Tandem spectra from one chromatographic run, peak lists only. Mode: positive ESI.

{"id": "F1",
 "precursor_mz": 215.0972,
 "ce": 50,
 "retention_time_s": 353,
 "peaks": {"70.0650": 100}}

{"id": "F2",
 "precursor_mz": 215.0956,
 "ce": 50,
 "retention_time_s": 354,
 "peaks": {"70.0650": 100}}

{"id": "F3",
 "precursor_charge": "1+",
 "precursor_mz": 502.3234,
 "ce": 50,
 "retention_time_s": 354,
 "peaks": {"457.1060": 42,"234.2388": 29,"175.0570": 36,"77.9399": 33,"73.9361": 33,"72.0809": 43,"70.0652": 100}}

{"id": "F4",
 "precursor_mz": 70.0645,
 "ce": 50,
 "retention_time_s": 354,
 "peaks": {"70.0650": 100,"68.0495": 1,"43.0542": 1,"41.0385": 1}}

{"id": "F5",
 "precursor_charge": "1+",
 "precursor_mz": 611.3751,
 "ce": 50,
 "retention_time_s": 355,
 "peaks": {"228.4234": 100,"217.9251": 10,"213.1234": 30,"146.2023": 9,"105.7944": 11,"90.6967": 10,"70.0651": 43}}

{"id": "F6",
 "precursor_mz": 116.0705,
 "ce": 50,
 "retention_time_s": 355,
 "peaks": {"116.0705": 21,"70.0651": 100}}

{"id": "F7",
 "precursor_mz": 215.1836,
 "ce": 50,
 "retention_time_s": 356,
 "peaks": {"70.0650": 100}}

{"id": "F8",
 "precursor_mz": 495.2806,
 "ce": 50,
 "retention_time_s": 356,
 "peaks": {"228.4169": 100,"228.3739": 17,"221.0655": 15,"201.6838": 15,"75.3886": 16,"70.0652": 48,"53.7020": 15,"53.2634": 16}}

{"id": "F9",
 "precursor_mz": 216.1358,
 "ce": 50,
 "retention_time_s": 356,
 "peaks": {"71.0683": 61,"70.0650": 100}}

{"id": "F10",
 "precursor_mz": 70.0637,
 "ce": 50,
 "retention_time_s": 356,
 "peaks": {"70.0650": 100,"68.0494": 1,"43.0542": 1}}

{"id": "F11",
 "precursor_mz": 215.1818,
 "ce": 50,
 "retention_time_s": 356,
 "peaks": {"70.0650": 100}}

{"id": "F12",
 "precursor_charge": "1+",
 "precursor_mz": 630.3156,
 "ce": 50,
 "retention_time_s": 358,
 "peaks": {"354.0635": 15,"228.5694": 19,"228.4868": 16,"228.4273": 100,"228.3800": 35,"228.3290": 20,"70.0652": 38,"69.6075": 15}}

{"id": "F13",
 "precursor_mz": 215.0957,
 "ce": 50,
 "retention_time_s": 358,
 "peaks": {"72.0807": 5,"70.0650": 100}}

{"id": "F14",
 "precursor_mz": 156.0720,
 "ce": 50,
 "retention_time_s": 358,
 "peaks": {"138.0487": 20,"110.0711": 23,"109.0631": 39,"107.0658": 9,"98.9419": 4,"91.0396": 8,"78.0674": 5,"77.0274": 8,"63.0173": 68,"60.0565": 100}}

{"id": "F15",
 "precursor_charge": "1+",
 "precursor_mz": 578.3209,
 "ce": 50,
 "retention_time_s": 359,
 "peaks": {"247.1111": 19,"221.0436": 8,"154.1600": 7,"150.0584": 6,"70.0650": 100}}

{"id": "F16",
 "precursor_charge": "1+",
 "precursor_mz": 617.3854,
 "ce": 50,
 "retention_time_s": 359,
 "peaks": {"296.7856": 12,"280.9221": 10,"272.1009": 10,"211.1462": 11,"196.9639": 11,"183.1494": 21,"70.0651": 100}}

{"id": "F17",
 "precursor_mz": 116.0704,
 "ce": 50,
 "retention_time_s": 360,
 "peaks": {"116.0705": 20,"70.0650": 100}}

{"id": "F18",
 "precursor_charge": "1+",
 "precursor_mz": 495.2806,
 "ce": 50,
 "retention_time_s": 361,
 "peaks": {"228.4178": 100,"102.9527": 8,"97.3034": 7,"88.9766": 7,"88.6060": 6}}

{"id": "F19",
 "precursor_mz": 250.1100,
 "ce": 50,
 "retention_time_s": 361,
 "peaks": {"72.0808": 5,"71.0683": 58,"70.0650": 100}}

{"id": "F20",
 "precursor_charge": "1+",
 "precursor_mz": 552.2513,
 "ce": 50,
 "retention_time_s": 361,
 "peaks": {"333.8531": 11,"167.0935": 10,"102.9405": 9,"70.0650": 100}}

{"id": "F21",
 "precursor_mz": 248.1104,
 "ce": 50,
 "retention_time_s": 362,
 "peaks": {"71.0683": 54,"70.0650": 100}}

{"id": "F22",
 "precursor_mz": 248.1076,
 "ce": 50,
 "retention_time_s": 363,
 "peaks": {"228.4231": 7,"71.0683": 51,"70.0650": 100}}

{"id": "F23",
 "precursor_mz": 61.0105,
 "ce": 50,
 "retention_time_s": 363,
 "peaks": {"61.0106": 100,"53.7311": 1,"45.9870": 7,"42.0337": 2}}

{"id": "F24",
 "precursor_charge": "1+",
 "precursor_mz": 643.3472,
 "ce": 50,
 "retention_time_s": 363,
 "peaks": {"371.8342": 12,"319.3740": 12,"213.1234": 30,"115.0487": 11,"70.0652": 100}}

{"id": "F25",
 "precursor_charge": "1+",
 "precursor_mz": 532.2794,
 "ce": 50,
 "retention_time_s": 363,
 "peaks": {"233.8401": 41,"219.9640": 35,"127.1634": 36,"85.0037": 36,"70.0652": 100}}

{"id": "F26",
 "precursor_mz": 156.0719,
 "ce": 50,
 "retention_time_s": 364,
 "peaks": {"138.0485": 25,"110.0712": 10,"109.0632": 40,"107.0653": 11,"91.0397": 11,"78.0673": 5,"77.0272": 7,"63.0173": 69,"60.0565": 100}}

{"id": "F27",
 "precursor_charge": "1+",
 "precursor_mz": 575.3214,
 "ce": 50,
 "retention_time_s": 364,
 "peaks": {"226.1552": 100,"209.1289": 65,"126.1477": 29,"125.0708": 76,"86.0963": 38,"72.0807": 44,"70.0651": 59,"63.0570": 30}}

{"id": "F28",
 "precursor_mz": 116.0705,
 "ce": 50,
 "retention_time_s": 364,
 "peaks": {"116.0705": 19,"70.0650": 100}}

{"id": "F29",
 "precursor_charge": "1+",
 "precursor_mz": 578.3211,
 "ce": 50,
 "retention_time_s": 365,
 "peaks": {"519.8709": 20,"507.3224": 27,"366.9040": 22,"206.8443": 20,"120.9134": 21,"70.0652": 100}}

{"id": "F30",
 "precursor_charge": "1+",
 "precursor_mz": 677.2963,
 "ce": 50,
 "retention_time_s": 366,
 "peaks": {"597.1110": 9,"372.1568": 100,"328.1295": 85,"241.1161": 19,"197.0908": 21,"141.0947": 9}}

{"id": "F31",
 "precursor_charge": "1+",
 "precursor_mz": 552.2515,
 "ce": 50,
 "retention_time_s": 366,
 "peaks": {"247.1126": 10,"235.6350": 7,"228.4082": 28,"144.2824": 7,"86.4063": 6,"85.7572": 6,"70.0650": 100,"63.8621": 7}}

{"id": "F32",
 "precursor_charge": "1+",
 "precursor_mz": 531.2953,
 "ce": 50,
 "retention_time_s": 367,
 "peaks": {"226.1551": 78,"209.1296": 90,"93.0234": 62,"70.0654": 100}}

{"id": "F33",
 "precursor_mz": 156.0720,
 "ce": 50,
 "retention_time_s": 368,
 "peaks": {"138.0484": 23,"110.0712": 6,"109.0631": 37,"107.0652": 9,"91.0395": 10,"78.0670": 5,"77.0273": 7,"63.0172": 65,"60.0565": 100}}

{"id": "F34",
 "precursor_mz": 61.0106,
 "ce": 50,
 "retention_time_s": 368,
 "peaks": {"61.0106": 100,"49.6082": 1,"45.9872": 8,"42.0338": 1}}

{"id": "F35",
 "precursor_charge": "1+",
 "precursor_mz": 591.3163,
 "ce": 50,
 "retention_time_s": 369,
 "peaks": {"308.1573": 100,"200.9132": 7,"164.0680": 7,"70.0652": 13}}

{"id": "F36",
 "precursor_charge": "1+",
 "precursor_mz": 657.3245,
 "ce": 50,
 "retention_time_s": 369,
 "peaks": {"586.5540": 43,"372.1558": 100,"308.1594": 84,"192.8174": 42,"142.1023": 44,"128.8536": 40,"105.0505": 49,"81.0638": 44,"70.0652": 76}}

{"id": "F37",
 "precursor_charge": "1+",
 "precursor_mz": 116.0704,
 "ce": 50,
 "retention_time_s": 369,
 "peaks": {"116.0705": 21,"70.0650": 100}}

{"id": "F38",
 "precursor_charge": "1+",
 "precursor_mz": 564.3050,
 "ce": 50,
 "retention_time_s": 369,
 "peaks": {"498.0950": 37,"429.0337": 32,"395.3422": 39,"283.9495": 31,"242.8439": 35,"173.1302": 35,"116.0706": 57,"72.0808": 100,"70.0650": 100}}

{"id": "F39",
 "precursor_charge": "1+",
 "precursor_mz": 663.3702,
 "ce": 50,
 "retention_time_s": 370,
 "peaks": {"495.2737": 23,"372.9564": 21,"327.0773": 24,"70.0648": 100,"70.0608": 20}}

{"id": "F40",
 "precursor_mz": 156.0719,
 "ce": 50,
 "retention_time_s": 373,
 "peaks": {"138.0485": 26,"110.0963": 5,"110.0711": 19,"109.0633": 34,"107.0654": 12,"91.0395": 9,"86.0964": 4,"78.0669": 6,"77.0274": 5,"63.0173": 66,"60.0565": 100,"44.0494": 4}}

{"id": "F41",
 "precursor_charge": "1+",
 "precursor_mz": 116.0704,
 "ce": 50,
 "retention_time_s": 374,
 "peaks": {"116.0705": 21,"70.0650": 100}}

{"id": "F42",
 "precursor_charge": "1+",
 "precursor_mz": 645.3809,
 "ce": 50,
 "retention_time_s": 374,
 "peaks": {"623.0740": 7,"228.4263": 100,"228.3953": 19,"176.0093": 7,"119.1887": 7,"115.2386": 7,"109.3104": 6,"86.6295": 7,"72.1888": 6,"70.0650": 53}}

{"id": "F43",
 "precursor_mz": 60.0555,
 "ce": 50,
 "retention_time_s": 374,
 "peaks": {"60.0555": 100,"43.0290": 24}}

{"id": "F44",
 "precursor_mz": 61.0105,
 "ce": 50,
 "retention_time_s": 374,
 "peaks": {"61.0105": 100,"45.9869": 9,"44.0323": 6}}

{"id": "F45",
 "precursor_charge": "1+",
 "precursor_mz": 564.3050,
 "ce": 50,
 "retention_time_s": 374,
 "peaks": {"426.6308": 19,"323.9871": 20,"253.1167": 20,"228.4264": 100,"228.3833": 33,"228.3277": 21,"177.0373": 18,"107.7918": 18,"62.3786": 18}}

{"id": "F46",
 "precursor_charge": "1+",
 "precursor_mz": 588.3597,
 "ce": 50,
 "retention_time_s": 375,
 "peaks": {"216.9384": 27,"215.1411": 35,"124.8559": 30,"116.0708": 69,"86.0965": 87,"70.0652": 100}}

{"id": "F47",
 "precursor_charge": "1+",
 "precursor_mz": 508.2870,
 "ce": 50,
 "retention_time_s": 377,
 "peaks": {"90.9226": 5,"70.0648": 20,"60.0555": 100}}

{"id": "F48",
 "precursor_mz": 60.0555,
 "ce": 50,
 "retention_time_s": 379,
 "peaks": {"60.0555": 100,"43.0290": 22}}

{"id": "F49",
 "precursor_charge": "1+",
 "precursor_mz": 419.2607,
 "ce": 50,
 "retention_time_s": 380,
 "peaks": {"228.4237": 25,"86.7439": 7,"86.0964": 20,"72.0808": 15,"71.4526": 8,"60.0556": 100}}

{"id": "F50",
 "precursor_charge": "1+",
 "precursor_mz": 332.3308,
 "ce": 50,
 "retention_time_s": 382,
 "peaks": {"332.3310": 36,"240.2688": 22,"91.0541": 100,"72.0809": 4,"58.0650": 41}}

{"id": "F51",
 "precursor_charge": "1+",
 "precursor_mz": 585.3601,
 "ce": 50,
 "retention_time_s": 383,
 "peaks": {"226.1553": 74,"209.1283": 78,"106.9080": 36,"70.0652": 100}}

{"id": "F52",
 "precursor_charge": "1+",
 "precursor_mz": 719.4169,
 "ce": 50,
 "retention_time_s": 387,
 "peaks": {"598.8478": 37,"388.7453": 38,"215.1397": 50,"201.0207": 31,"197.1289": 47,"86.0963": 100}}

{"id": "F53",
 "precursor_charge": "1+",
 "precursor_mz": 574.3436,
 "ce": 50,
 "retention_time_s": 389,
 "peaks": {"295.9081": 46,"86.0965": 100,"86.0601": 66,"72.0807": 57,"70.0650": 77}}

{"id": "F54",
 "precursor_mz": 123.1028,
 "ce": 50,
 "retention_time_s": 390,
 "peaks": {"80.0492": 4,"76.0941": 100,"59.0676": 19}}

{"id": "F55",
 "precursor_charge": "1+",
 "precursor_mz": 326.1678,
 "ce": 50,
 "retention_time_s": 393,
 "peaks": {"326.1719": 99,"282.1423": 41,"255.1320": 48,"227.1039": 26,"211.1043": 27,"195.1131": 86,"167.1190": 28,"70.0649": 100}}

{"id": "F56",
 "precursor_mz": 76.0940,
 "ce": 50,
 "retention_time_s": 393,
 "peaks": {"76.0941": 87,"60.0672": 13,"59.0676": 100,"58.0651": 5}}

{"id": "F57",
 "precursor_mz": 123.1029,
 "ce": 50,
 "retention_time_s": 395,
 "peaks": {"76.0940": 100,"59.0676": 16}}

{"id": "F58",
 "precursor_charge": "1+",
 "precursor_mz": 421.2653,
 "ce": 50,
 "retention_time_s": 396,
 "peaks": {"370.8300": 68,"258.1068": 71,"137.0622": 88,"74.0371": 71,"70.0653": 100,"66.9541": 80}}

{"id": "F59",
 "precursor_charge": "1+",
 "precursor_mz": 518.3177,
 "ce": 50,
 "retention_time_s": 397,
 "peaks": {"345.7145": 47,"86.0964": 100,"72.0809": 58,"70.0650": 74}}

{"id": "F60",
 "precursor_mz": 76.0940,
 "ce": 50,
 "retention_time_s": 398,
 "peaks": {"76.0941": 87,"60.0673": 14,"59.0675": 100}}

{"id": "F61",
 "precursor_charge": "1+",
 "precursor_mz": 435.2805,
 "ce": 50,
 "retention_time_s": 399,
 "peaks": {"406.4975": 76,"262.0002": 68,"127.8738": 57,"120.0808": 85,"86.0962": 94,"70.0651": 100,"58.9289": 59}}

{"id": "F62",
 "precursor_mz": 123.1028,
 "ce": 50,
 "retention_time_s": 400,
 "peaks": {"76.0941": 100,"59.0676": 18}}

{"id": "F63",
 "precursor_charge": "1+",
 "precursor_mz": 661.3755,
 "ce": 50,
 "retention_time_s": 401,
 "peaks": {"228.4301": 100,"228.3991": 50,"193.7720": 16,"181.4376": 16,"171.3587": 16,"85.9445": 15,"70.0651": 69}}

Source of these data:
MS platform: Thermo Orbitrap Exploris 240
Run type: pooled QC
Sample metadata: material: Bacterial cells
Dataset: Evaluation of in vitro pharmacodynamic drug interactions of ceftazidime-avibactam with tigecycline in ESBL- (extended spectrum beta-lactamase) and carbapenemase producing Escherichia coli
